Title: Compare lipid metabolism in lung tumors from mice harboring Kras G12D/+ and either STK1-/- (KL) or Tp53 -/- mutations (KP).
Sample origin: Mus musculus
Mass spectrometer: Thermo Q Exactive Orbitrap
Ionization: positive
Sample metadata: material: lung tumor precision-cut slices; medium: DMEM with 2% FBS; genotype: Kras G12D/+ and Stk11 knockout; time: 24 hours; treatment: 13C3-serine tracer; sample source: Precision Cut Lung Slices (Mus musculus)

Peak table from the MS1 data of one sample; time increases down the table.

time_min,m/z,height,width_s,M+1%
11.27,772.547,2.6e6,8,-
11.27,1663.107,2.5e6,6,-
11.27,1616.081,1.9e6,6,-
11.27,1791.147,1.7e6,4,94
11.27,1679.129,9.1e5,3,71
11.27,1610.071,7.7e5,4,-
11.27,933.772,7.6e5,8,-
11.28,909.545,3.3e6,6,54
11.28,1750.121,2.8e6,5,119
11.28,1649.084,1.2e6,7,131
11.28,1767.148,1.1e6,4,77
11.28,603.293,8.3e5,5,-
11.28,584.327,7.8e5,4,-
11.28,591.497,7.6e5,8,-
11.28,932.796,7.2e5,8,-
11.28,828.553,4.3e6,5,54
11.28,822.563,2.6e6,6,-
11.28,1503.063,2.0e6,11,87
11.28,1527.065,1.6e6,4,75
11.28,827.662,1.2e6,9,-
11.28,862.820,7.6e5,7,-
11.29,693.600,6.9e6,5,42
11.29,809.605,2.9e6,6,53
11.29,675.589,2.7e6,5,42
11.29,1664.111,1.2e6,8,75
11.29,1687.107,9.9e5,8,-
11.29,783.571,8.4e5,5,-
11.30,766.539,4.7e6,13,47
11.30,1397.039,1.4e6,4,51
11.30,649.400,1.2e6,5,-
11.30,1420.036,1.2e6,4,113
11.31,842.580,2.7e6,5,-
11.31,1724.103,2.6e6,3,40
11.31,727.576,2.5e6,6,-
11.31,1617.092,2.4e6,7,102
11.31,1482.052,2.1e6,5,90
11.31,714.505,1.2e6,5,-
11.31,774.710,1.2e6,6,-
11.32,805.574,1.7e6,6,-
11.32,1699.099,1.3e6,10,108
